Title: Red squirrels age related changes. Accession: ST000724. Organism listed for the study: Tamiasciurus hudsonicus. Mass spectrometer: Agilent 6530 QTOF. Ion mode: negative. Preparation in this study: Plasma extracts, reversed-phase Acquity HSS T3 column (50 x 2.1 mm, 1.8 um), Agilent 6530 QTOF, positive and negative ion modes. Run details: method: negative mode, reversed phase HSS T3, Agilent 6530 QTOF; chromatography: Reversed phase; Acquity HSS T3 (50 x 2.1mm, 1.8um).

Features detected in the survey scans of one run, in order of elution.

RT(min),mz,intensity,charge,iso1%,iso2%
0.47,164.927,1.1e4,-,-,-
0.47,242.943,5.6e3,-,-,-
0.47,164.836,2.0e3,-,-,-
0.47,150.948,1.8e3,-,-,-
0.48,294.886,7.8e3,-,-,-
0.48,148.949,4.0e3,-,-,-
0.48,166.924,3.0e3,-,-,-
0.48,215.868,2.2e3,-,-,-
0.49,278.908,1.1e4,1,20,46
0.49,392.891,7.7e3,1,25,45
0.49,408.870,7.0e3,-,-,-
0.49,694.789,5.8e3,1,18,-
0.49,522.852,5.8e3,1,29,36
0.49,538.830,4.5e3,-,-,-
0.49,410.866,2.8e3,-,-,-
0.49,568.821,1.9e3,-,-,-
0.50,808.768,9.5e3,-,-,-
0.50,130.967,6.6e3,-,-,-
0.50,652.811,4.1e3,1,34,-
0.50,308.907,4.0e3,-,-,-
0.50,824.748,3.8e3,-,-,-
0.50,552.844,3.2e3,-,-,-
0.50,782.775,2.4e3,-,-,-
0.50,613.830,2.4e3,-,-,-
0.50,800.777,2.1e3,-,-,-
0.50,796.782,2.0e3,-,-,-
0.50,666.819,1.8e3,-,-,-
0.50,743.793,1.7e3,-,-,-
0.50,787.791,1.7e3,-,-,-
0.51,778.811,5.8e3,1,53,-
0.51,634.839,5.5e3,-,-,-
0.51,636.832,4.6e3,1,37,-
0.51,422.889,4.3e3,-,-,-
0.51,504.881,4.0e3,1,27,106
0.51,922.750,3.9e3,1,69,69
0.51,292.931,3.7e3,-,-,-
0.51,536.867,3.5e3,1,31,-
0.51,178.949,2.8e3,-,-,-
0.51,438.865,2.7e3,-,-,-
0.51,727.811,2.7e3,2,108,-
0.51,665.825,2.5e3,-,-,-
0.51,720.323,2.4e3,-,-,-
0.51,766.797,2.4e3,-,-,-
0.51,785.302,2.4e3,2,145,-
0.51,909.763,2.4e3,2,59,-
0.51,965.757,2.3e3,-,-,-
0.51,793.290,2.2e3,-,-,-
0.51,843.787,2.2e3,-,-,-
0.51,907.271,2.0e3,-,-,-
0.51,973.748,1.9e3,-,-,-
0.51,914.753,1.9e3,-,-,-
0.51,857.766,1.9e3,2,90,-
0.51,851.280,1.9e3,-,-,-
0.51,663.331,1.8e3,-,-,-
0.51,508.871,1.8e3,-,-,-
0.51,649.845,1.6e3,-,-,-
0.52,776.812,8.7e3,-,-,-
0.52,388.938,7.7e3,1,34,-
0.52,777.813,7.2e3,-,-,-
0.52,387.941,6.8e3,-,-,-
0.52,646.854,4.9e3,-,-,-
0.52,906.770,4.8e3,1,88,-
0.52,406.913,4.4e3,-,-,-
0.52,620.854,3.9e3,-,-,-
0.52,720.818,3.6e3,2,60,-
0.52,648.852,3.6e3,-,-,-
0.52,647.853,3.3e3,-,-,-
0.52,760.835,3.3e3,-,-,-
0.52,891.787,3.1e3,-,-,-
0.52,761.830,3.0e3,-,-,-
0.52,777.312,2.6e3,-,-,-
0.52,619.860,2.6e3,-,-,-
0.52,500.919,2.5e3,-,-,-
0.52,841.792,2.4e3,2,98,-
0.52,763.822,2.4e3,-,-,-
0.52,835.800,2.3e3,-,-,-
0.52,778.309,2.2e3,-,-,-
0.52,908.268,2.0e3,-,-,-
0.52,771.809,2.0e3,-,-,-
0.52,770.319,1.9e3,-,-,-
0.52,116.987,1.8e3,-,-,-
0.52,266.925,1.8e3,-,-,-
0.52,616.841,9.5e3,-,-,-
0.52,600.863,8.5e3,-,-,-
0.52,244.963,4.1e3,-,-,-
0.52,276.957,4.0e3,-,-,-
0.52,602.869,3.8e3,-,-,-
0.52,246.960,2.4e3,-,-,-
0.53,114.989,1.1e4,-,-,-
0.53,472.907,6.6e3,-,-,-
0.53,502.862,6.3e3,-,-,-
0.53,638.839,4.8e3,-,-,-
0.53,820.807,3.4e3,-,-,-
0.53,454.927,3.1e3,-,-,-
0.53,584.883,2.9e3,-,-,-
0.53,686.839,2.3e3,-,-,-
0.53,754.828,2.1e3,-,-,-
0.54,712.839,7.2e3,-,-,-
0.54,690.845,6.7e3,-,-,-
0.54,706.827,3.3e3,-,-,-
0.54,630.876,3.1e3,-,-,-
0.54,828.827,2.2e3,-,-,-
0.54,890.810,2.1e3,-,-,-
0.55,786.843,1.0e4,-,-,-
0.55,854.826,7.5e3,-,-,-
0.55,734.829,5.7e3,-,-,-
0.55,780.826,5.4e3,-,-,-
0.55,832.834,5.3e3,-,-,-
0.55,802.820,4.6e3,-,-,-
0.55,870.813,3.8e3,-,-,-
0.55,916.804,3.5e3,-,-,-
0.55,462.881,3.4e3,-,-,-
0.55,864.808,2.3e3,-,-,-
0.55,818.829,2.2e3,-,-,-
0.55,327.066,2.1e3,-,-,-
0.55,923.815,2.0e3,-,-,-
0.56,332.922,1.0e4,-,-,-
0.56,740.847,9.2e3,-,-,-
0.56,808.831,8.2e3,-,-,-
0.56,264.934,7.7e3,-,-,-
0.56,128.959,3.8e3,-,-,-
0.56,688.835,2.9e3,-,-,-
0.56,960.793,2.2e3,-,-,-
0.56,865.819,2.1e3,-,-,-
0.56,965.802,1.7e3,-,-,-
0.57,594.854,8.6e3,-,-,-
0.57,352.913,3.4e3,-,-,-
0.57,640.846,3.3e3,-,-,-
0.57,298.887,1.0e4,-,-,-
0.57,170.944,9.7e3,-,-,-
0.57,230.899,8.1e3,-,-,-
0.57,414.987,8.0e3,-,-,-
0.57,351.017,6.1e3,-,-,-
0.57,199.070,5.1e3,-,-,-
0.57,172.941,3.4e3,-,-,-
0.57,416.986,2.9e3,-,-,-
0.57,418.999,2.6e3,-,-,-
0.57,373.007,2.4e3,-,-,-
0.58,286.861,1.0e4,-,-,-
0.58,393.005,9.3e3,-,-,-
0.58,218.873,6.0e3,-,-,-
0.58,145.098,4.9e3,-,-,-
0.58,530.905,4.1e3,-,-,-
0.58,588.864,3.6e3,-,-,-
0.58,222.049,3.4e3,-,-,-
0.58,548.874,2.7e3,-,-,-
0.58,604.836,2.3e3,-,-,-
0.58,131.082,2.3e3,-,-,-
0.58,646.815,1.9e3,-,-,-
0.62,824.690,2.9e3,-,-,-
0.62,854.632,1.4e3,-,-,-
0.62,532.870,5.2e3,-,-,-
0.62,530.872,4.7e3,-,-,-
0.62,96.886,4.6e3,-,-,-
0.62,588.835,3.5e3,-,-,-
0.62,606.806,3.2e3,-,-,-
0.62,822.678,3.2e3,-,-,-
0.62,838.656,3.0e3,-,-,-
0.62,123.968,3.0e3,-,-,-
0.62,664.769,3.0e3,-,-,-
0.62,708.758,2.6e3,-,-,-
0.62,650.796,2.3e3,-,-,-
0.62,780.694,2.1e3,-,-,-
0.62,766.712,2.0e3,-,-,-
0.62,524.861,1.9e3,-,-,-
0.62,896.615,1.8e3,-,-,-
0.62,820.679,1.5e3,-,-,-
0.63,61.957,9.5e3,-,-,-
0.63,242.013,8.3e3,-,-,-
0.63,326.719,8.3e3,-,-,-
0.63,284.733,6.4e3,-,-,-
0.63,212.799,5.6e3,-,-,-
0.63,384.679,5.5e3,-,-,-
0.63,444.639,5.3e3,-,-,-
0.63,154.841,5.1e3,-,-,-
0.63,286.731,4.8e3,-,-,-
0.63,590.832,4.5e3,-,-,-
0.63,282.737,4.3e3,-,-,-
0.63,648.793,3.3e3,-,-,-
0.63,203.963,3.3e3,-,-,-
0.63,402.652,2.8e3,-,-,-
0.63,166.819,2.7e3,-,-,-
0.63,592.838,2.5e3,-,-,-
0.63,662.770,1.6e3,-,-,-
0.65,208.803,9.6e3,-,-,-
0.65,164.999,6.5e3,-,-,-
0.65,260.938,6.4e3,-,-,-
0.65,472.908,6.4e3,-,-,-
0.65,174.047,6.0e3,-,-,-
0.65,195.009,5.4e3,-,-,-
0.65,258.940,5.2e3,-,-,-
0.65,324.722,4.3e3,-,-,-
0.65,474.907,4.3e3,-,-,-
0.65,108.865,4.1e3,-,-,-
0.65,386.676,3.9e3,-,-,-
0.65,342.693,3.4e3,-,-,-
0.65,110.862,3.3e3,-,-,-
0.65,226.774,2.5e3,-,-,-
0.65,488.884,2.4e3,-,-,-
0.65,409.947,2.2e3,-,-,-
